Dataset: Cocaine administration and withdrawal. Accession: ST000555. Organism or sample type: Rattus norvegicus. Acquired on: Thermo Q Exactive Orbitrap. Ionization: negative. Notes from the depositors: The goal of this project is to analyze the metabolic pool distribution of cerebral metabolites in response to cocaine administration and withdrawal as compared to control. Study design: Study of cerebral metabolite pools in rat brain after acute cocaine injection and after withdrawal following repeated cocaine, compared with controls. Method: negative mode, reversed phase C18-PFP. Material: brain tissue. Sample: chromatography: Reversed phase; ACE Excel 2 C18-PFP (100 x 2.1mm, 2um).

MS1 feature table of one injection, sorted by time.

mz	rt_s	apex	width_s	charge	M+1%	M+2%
637.2	130	1.1e4	2	-	-	-
845.2	130	1.1e4	1	-	-	-
467.2	130	9.8e3	3	1	32	-
520.3	130	8.3e3	8	-	-	-
673.3	130	7.7e3	4	-	-	-
624.2	130	7.6e3	4	-	-	-
912.2	130	7.0e3	3	-	-	-
384.3	130	6.7e3	3	-	-	-
761.9	130	6.3e3	4	-	-	-
586.2	130	6.3e3	2	-	-	-
880.2	130	6.0e3	3	-	-	-
399.1	130	5.6e3	3	-	-	-
882.7	130	5.6e3	4	-	-	-
741.4	130	5.6e3	3	-	-	-
178.1	130	3.2e4	2	1	18	-
301.2	130	1.4e4	3	-	-	-
649.2	130	1.3e4	2	-	-	-
339.3	130	1.3e4	2	-	-	-
650.2	130	1.1e4	5	-	-	-
680.3	130	1.1e4	2	-	-	-
324.2	130	1.0e4	2	-	-	-
632.1	130	9.1e3	3	-	-	-
376.1	130	8.6e3	2	-	-	-
909.8	130	8.2e3	5	-	-	-
864.8	130	8.0e3	3	-	-	-
116.1	130	7.2e3	2	-	-	-
793.1	130	7.1e3	7	-	-	-
346.4	130	6.5e3	4	-	-	-
575.4	130	6.2e3	2	-	-	-
850.3	130	6.1e3	4	-	-	-
857.2	130	5.9e3	3	-	-	-
827.0	130	5.8e3	4	-	-	-
528.3	130	5.7e3	3	-	-	-
466.2	130	5.7e3	6	-	-	-
859.2	131	1.9e4	3	1	64	-
505.2	131	1.7e4	2	1	38	-
444.4	131	1.5e4	3	-	-	-
510.2	131	1.3e4	2	1	20	-
330.2	131	1.2e4	3	1	35	-
651.4	131	1.1e4	4	1	42	-
446.2	131	9.5e3	3	-	-	-
582.2	131	9.1e3	2	-	-	-
162.1	131	8.7e3	3	-	-	-
463.3	131	8.6e3	4	-	-	-
502.1	131	8.0e3	3	-	-	-
885.0	131	7.6e3	5	-	-	-
300.6	131	7.5e3	2	-	-	-
298.3	131	7.3e3	3	-	-	-
581.4	131	7.2e3	2	-	-	-
863.4	131	7.1e3	2	1	85	-
669.1	131	7.1e3	4	-	-	-
221.3	131	6.8e3	5	-	-	-
503.2	131	6.8e3	3	-	-	-
881.2	131	6.6e3	2	1	39	-
281.2	131	6.4e3	4	-	-	-
601.2	131	6.2e3	5	-	-	-
464.0	131	9.2e3	2	1	36	-
500.3	131	6.2e3	2	-	-	-
483.0	131	6.0e3	2	-	-	-
420.2	132	2.2e4	2	1	25	17
260.1	132	1.6e4	2	-	-	-
580.2	132	9.8e3	5	-	-	-
288.1	132	1.1e4	2	1	29	-
297.1	133	1.3e4	4	-	-	-
660.3	133	8.5e3	3	1	58	-
735.2	133	1.6e4	2	1	49	-
378.2	133	1.3e4	2	-	-	-
720.1	133	9.5e3	4	-	-	-
774.2	133	8.2e3	3	1	44	-
454.1	133	7.0e3	2	-	-	-
218.1	133	6.2e3	3	-	-	-
363.2	133	6.2e3	2	-	-	-
575.1	133	5.6e3	3	-	-	-
416.2	134	3.8e4	2	1	38	-
461.1	134	1.8e4	3	1	38	-
396.2	134	9.6e3	6	-	-	-
737.2	134	8.0e3	2	1	50	-
584.2	134	7.9e3	2	-	-	-
227.2	134	7.6e3	3	-	-	-
771.7	134	7.1e3	4	-	-	-
795.2	134	6.8e3	5	-	-	-
773.2	134	5.9e3	4	-	-	-
458.1	134	3.3e4	2	1	26	-
373.1	135	2.0e4	2	1	26	-
606.0	135	2.0e4	2	1	51	-
460.2	135	1.7e4	2	-	-	-
358.1	135	1.5e4	4	-	-	-
866.2	135	8.8e3	4	1	61	-
608.0	135	2.3e4	2	1	40	-
866.5	135	8.6e3	3	1	63	-
630.1	135	6.9e3	2	-	-	-
664.0	135	5.6e3	1	-	-	-
367.1	136	1.8e4	2	1	22	27
576.0	136	1.4e4	3	-	-	-
326.2	136	1.4e4	2	-	-	-
521.2	136	1.3e4	2	1	34	-
498.4	136	1.2e4	3	-	-	-
271.2	136	1.1e4	2	-	-	-
455.2	136	1.1e4	2	-	-	-
282.2	136	4.0e4	2	1	22	-
411.1	136	1.3e4	2	-	-	-
352.2	136	8.3e3	2	-	-	-
285.1	136	7.8e3	3	-	-	-
592.2	136	1.1e4	2	1	35	-
192.1	136	1.1e4	3	-	-	-
600.3	136	5.8e3	5	-	-	-
806.0	136	5.6e3	3	1	63	-
784.2	137	3.1e4	2	1	40	19
311.1	137	1.8e4	2	-	-	-
516.2	137	9.6e3	2	-	-	-
354.2	137	9.3e3	2	-	-	-
332.2	137	8.4e3	2	-	-	-
341.2	137	7.9e3	3	-	-	-
450.3	137	7.2e3	3	-	-	-
397.2	137	1.1e4	2	-	-	-
384.2	137	1.1e4	2	1	29	-
188.1	137	7.9e3	1	1	21	-
390.0	137	7.9e3	2	-	-	-
269.2	137	7.0e3	2	-	-	-
255.2	138	1.6e4	5	-	-	-
831.1	138	1.7e4	3	-	-	-
299.1	139	1.4e4	2	1	20	-
287.1	139	7.4e3	2	-	-	-
417.2	139	7.0e3	3	-	-	-
328.2	139	5.9e3	2	-	-	-
842.1	139	5.7e3	2	-	-	-
358.1	139	1.5e4	2	-	-	-
617.0	139	1.1e4	3	1	44	-
657.8	139	1.1e4	3	-	-	-
398.2	139	9.8e3	2	-	-	-
253.2	139	8.4e3	4	-	-	-
199.1	139	6.8e3	11	-	-	-
511.0	139	5.9e3	2	-	-	-
608.2	140	1.6e4	2	1	26	-
233.1	140	1.5e4	2	-	-	-
312.2	140	5.9e3	5	-	-	-
727.3	140	1.5e4	3	-	-	-
244.1	140	7.7e3	4	-	-	-
832.0	140	5.7e3	5	-	-	-
265.2	140	5.7e3	2	-	-	-
221.1	141	6.1e3	2	-	-	-
418.2	141	5.7e3	2	1	42	-
477.3	141	2.7e4	2	1	28	8
373.2	141	1.8e4	3	1	33	-
666.2	141	1.0e4	2	1	62	-
343.1	141	7.9e3	2	-	-	-
248.0	142	2.2e4	2	-	-	-
963.3	142	1.0e4	2	1	50	-
321.1	142	6.3e3	2	-	-	-
204.1	142	1.2e4	2	-	-	-
330.2	142	7.6e3	2	1	30	-
340.2	142	6.2e3	3	-	-	-
668.1	143	1.6e4	3	-	-	-
706.6	143	1.5e4	3	-	-	-
272.1	143	1.1e4	2	1	29	-
394.2	143	1.0e4	2	-	-	-
468.2	143	9.4e3	2	-	-	-
178.1	143	7.6e3	3	-	-	-
310.2	143	6.7e3	2	-	-	-
325.1	143	1.5e4	2	-	-	-
383.3	143	7.9e3	2	-	-	-
811.0	143	6.1e3	4	1	33	-
354.2	143	2.9e4	2	1	27	-
267.1	143	2.8e4	2	1	18	-
444.1	143	2.7e4	2	-	-	-
445.2	143	1.7e4	2	-	-	-
648.2	143	1.5e4	2	1	32	-
706.1	143	1.0e4	3	-	-	-
326.2	143	9.3e3	4	-	-	-
466.2	143	8.8e3	2	1	34	-
458.1	144	9.6e3	3	-	-	-
353.2	144	5.7e3	1	-	-	-
572.1	144	3.1e4	3	1	32	14
852.2	144	1.9e4	2	1	44	-
284.3	144	7.9e3	2	-	-	-
874.2	144	6.1e3	2	1	64	-
260.1	145	3.3e4	2	-	-	-
370.2	145	1.5e4	3	1	19	-
583.1	145	1.1e4	2	1	40	24
592.1	145	7.0e3	3	-	-	-
594.1	145	5.6e3	5	-	-	-
373.0	145	1.3e4	2	-	-	-
314.2	145	6.2e3	2	-	-	-
327.1	145	6.2e3	4	-	-	-
288.1	146	2.9e4	2	1	24	-
224.0	146	1.8e4	2	-	-	-
165.0	146	1.1e4	3	-	-	-
192.1	146	1.1e4	2	-	-	-
471.1	146	9.6e3	2	-	-	-
602.1	146	8.4e3	3	1	50	-
207.1	146	6.2e3	3	-	-	-
261.1	146	2.4e4	2	1	16	15
193.1	146	9.5e3	2	-	-	-
253.2	146	8.1e3	3	-	-	-
431.2	146	8.1e3	3	-	-	-
463.2	146	7.4e3	2	-	-	-
387.2	147	7.4e3	2	-	-	-
506.2	147	6.5e3	2	-	-	-
507.1	147	5.9e3	2	-	-	-
275.2	147	1.7e4	2	-	-	-
549.1	147	1.1e4	2	-	-	-
227.2	148	1.9e4	2	-	-	-
457.1	148	1.0e4	2	-	-	-
226.2	148	9.0e3	23	-	-	-
515.1	148	8.3e3	2	-	-	-
578.2	148	7.5e3	3	-	-	-
468.1	148	7.4e3	3	-	-	-
446.1	148	3.9e4	2	1	20	10
273.1	148	2.8e4	2	1	20	-
576.2	148	2.2e4	2	-	-	-
417.3	148	8.1e3	3	-	-	-
418.3	148	6.3e3	2	1	30	-
297.1	149	8.1e3	3	1	26	-
410.0	149	3.8e4	2	1	23	-
862.5	149	6.0e3	2	1	66	-
690.2	150	1.4e4	2	1	46	20
363.2	150	9.6e3	2	1	38	-
402.2	150	6.9e3	3	1	43	-
932.2	150	6.4e3	3	-	-	-
351.1	151	1.8e4	2	1	28	-
245.2	151	1.6e4	2	-	-	-
515.2	151	8.3e3	2	1	36	-
502.2	151	6.8e3	3	-	-	-
126.1	151	1.5e4	2	-	-	-
954.3	151	6.6e3	3	1	47	-
917.4	151	6.3e3	2	-	-	-
472.2	151	6.2e3	2	-	-	-
284.3	152	7.1e3	3	-	-	-
221.1	152	2.5e4	2	1	15	-
144.1	152	2.3e4	2	1	18	-
549.2	152	7.1e3	2	-	-	-
214.1	152	6.7e3	3	-	-	-
543.2	153	1.9e4	3	1	40	19
462.2	153	6.8e3	2	-	-	-
427.3	153	8.7e3	2	1	36	-
388.3	153	6.7e3	2	-	-	-
576.2	154	2.3e4	4	1	39	-
115.1	154	1.1e4	3	-	-	-
429.2	154	7.8e3	2	-	-	-
215.2	154	1.8e4	2	1	14	-
265.1	154	1.6e4	2	1	19	-
259.2	154	6.7e3	2	-	-	-
173.1	154	6.5e3	2	-	-	-
575.1	154	5.7e3	3	-	-	-
373.1	155	9.9e3	2	-	-	-
478.2	155	9.3e3	4	-	-	-
302.2	155	7.8e3	2	1	28	-
486.2	155	2.2e4	2	1	28	-
657.3	155	1.4e4	2	-	-	-
453.2	155	6.0e3	5	-	-	-
436.1	156	1.9e4	3	1	28	-
828.9	156	1.8e4	4	1	34	29
851.2	156	8.8e3	3	1	72	-
841.3	156	6.2e3	3	1	52	-
873.2	156	5.9e3	4	-	-	-
271.2	156	2.4e4	3	1	14	-
829.1	156	9.9e3	4	1	61	-
353.2	157	2.2e4	1	1	28	-
288.2	157	6.8e3	3	-	-	-
123.1	158	6.2e3	2	-	-	-
817.0	158	5.7e3	3	-	-	-
701.3	158	5.7e3	3	-	-	-
795.7	158	2.8e4	2	1	41	28
803.2	158	2.3e4	2	1	56	-
411.1	158	1.9e4	2	1	26	-
811.7	158	1.5e4	2	1	34	-
813.5	158	9.4e3	5	-	-	-
795.1	158	7.9e3	4	-	-	-
834.2	158	6.8e3	3	1	74	-
826.1	158	6.8e3	3	-	-	-
682.2	158	6.7e3	4	-	-	-
185.1	159	6.7e3	28	-	-	-
501.3	159	6.2e3	4	-	-	-
424.1	159	3.8e4	6	1	27	12
381.2	159	1.4e4	2	1	18	-
334.2	159	9.2e3	3	-	-	-
576.2	159	9.1e3	3	-	-	-
254.1	159	6.8e3	2	-	-	-
907.3	159	6.3e3	3	1	48	-
405.1	159	6.2e3	3	-	-	-
444.0	160	1.2e4	4	-	-	-
342.3	160	6.6e3	2	-	-	-
261.2	160	6.2e3	2	-	-	-
387.2	160	2.1e4	2	-	-	-
271.2	161	1.1e4	2	1	20	-
871.1	161	9.3e3	2	1	43	-
485.2	161	5.8e3	3	-	-	-
882.3	161	5.7e3	4	-	-	-
373.1	162	1.1e4	2	1	35	-
917.2	162	9.8e3	3	-	-	-
870.3	162	5.9e3	5	-	-	-
571.3	162	2.8e4	2	1	39	12
471.3	162	1.5e4	2	1	40	-
784.8	162	6.5e3	3	-	-	-
222.6	163	2.9e4	2	-	-	-
837.1	163	1.4e4	5	-	-	-
258.2	163	6.6e3	2	-	-	-
468.2	163	6.2e3	2	-	-	-
883.1	163	6.2e3	2	-	-	-
867.1	163	7.2e3	5	-	-	-
814.0	163	6.1e3	9	-	-	-
241.3	163	5.7e3	3	-	-	-
206.6	164	2.5e4	2	-	-	-
338.2	164	1.8e4	3	-	-	-
309.2	164	1.3e4	2	1	14	-
304.1	164	7.2e3	2	-	-	-
603.9	164	6.5e3	3	-	-	-
851.2	164	4.0e4	3	1	51	-
436.1	164	3.2e4	4	1	34	15
853.2	164	1.8e4	2	1	32	22
345.2	164	6.0e3	3	-	-	-
601.2	164	5.6e3	3	-	-	-
624.1	164	5.6e3	1	1	57	-
242.2	165	2.5e4	2	1	26	-
873.2	165	1.1e4	3	1	49	-
511.9	165	8.8e3	3	-	-	-
534.1	165	5.9e3	4	-	-	-
378.1	165	2.7e4	2	-	-	-
467.2	165	1.3e4	2	-	-	-
380.2	165	1.3e4	3	-	-	-
859.1	165	9.3e3	4	-	-	-
229.2	165	6.5e3	3	-	-	-
800.8	165	5.9e3	5	1	79	-
230.2	166	1.5e4	2	1	18	-
823.1	166	7.4e3	2	1	66	-
359.2	166	6.9e3	3	-	-	-
800.3	166	6.5e3	3	-	-	-
838.2	166	6.4e3	6	-	-	-
817.0	166	6.1e3	5	-	-	-
520.1	166	5.7e3	5	-	-	-
425.3	166	8.0e3	2	-	-	-
372.2	166	7.3e3	2	-	-	-
750.7	166	6.6e3	2	-	-	-
910.3	166	6.5e3	3	1	81	-
909.3	166	6.0e3	3	-	-	-
872.3	166	5.6e3	4	-	-	-
323.2	167	1.0e4	3	-	-	-
377.2	167	8.0e3	4	-	-	-
556.3	167	7.2e3	2	1	42	-
389.2	167	5.9e3	3	1	41	-
305.0	167	1.1e4	2	1	21	-
370.2	167	9.7e3	3	-	-	-
388.1	167	8.9e3	3	-	-	-
736.3	168	8.1e3	3	-	-	-
410.3	168	2.7e4	2	1	30	15
265.1	168	2.5e4	2	1	14	-
677.3	168	1.1e4	2	-	-	-
489.2	168	6.5e3	3	-	-	-
379.2	169	1.3e4	2	-	-	-
263.1	169	2.9e4	2	1	20	-
471.2	169	7.9e3	3	-	-	-
952.0	170	7.5e3	4	-	-	-
522.2	170	6.5e3	5	-	-	-
574.3	170	6.4e3	3	-	-	-
229.2	170	6.3e3	3	-	-	-
515.3	171	8.3e3	3	1	45	-
794.2	171	7.3e3	2	1	58	-
391.2	171	5.7e3	2	-	-	-
206.1	171	1.1e4	3	-	-	-
359.3	172	7.9e3	5	-	-	-
168.2	172	6.9e3	2	-	-	-
465.2	172	3.6e4	2	1	29	19
350.1	172	3.0e4	2	1	17	23
340.2	172	2.1e4	2	1	26	-
548.7	172	1.5e4	2	-	-	-
267.2	172	1.4e4	2	-	-	-
699.1	172	1.2e4	4	1	66	-
437.1	172	1.0e4	4	-	-	-
907.3	172	9.6e3	4	-	-	-
238.1	172	8.4e3	2	-	-	-
457.2	172	8.0e3	4	-	-	-
897.3	172	7.3e3	4	-	-	-
240.2	172	7.2e3	3	-	-	-
284.1	172	6.7e3	3	-	-	-
300.1	172	6.6e3	2	-	-	-
278.2	172	6.6e3	2	-	-	-
640.1	172	2.6e4	3	-	-	-
843.0	172	1.8e4	3	1	40	-
865.8	172	1.1e4	4	-	-	-
495.2	172	8.5e3	3	1	53	-
354.3	172	7.6e3	4	-	-	-
531.1	172	6.7e3	2	-	-	-
729.8	172	6.6e3	4	-	-	-
853.5	172	6.1e3	2	-	-	-
660.1	172	6.1e3	3	-	-	-
820.3	173	3.5e4	3	-	-	-
622.2	173	2.6e4	2	-	-	-
330.1	173	2.2e4	2	1	22	-
750.8	173	1.6e4	3	-	-	-
718.0	173	1.2e4	2	-	-	-
960.1	173	1.1e4	3	-	-	-
845.0	173	1.1e4	3	1	67	-
857.0	173	1.1e4	2	-	-	-
643.9	173	1.1e4	1	-	-	-
445.2	173	1.1e4	1	-	-	-
694.0	173	1.0e4	2	1	67	-
855.1	173	9.8e3	2	1	71	-
922.1	173	8.9e3	3	-	-	-
518.1	173	8.9e3	4	-	-	-
865.1	173	8.1e3	4	-	-	-
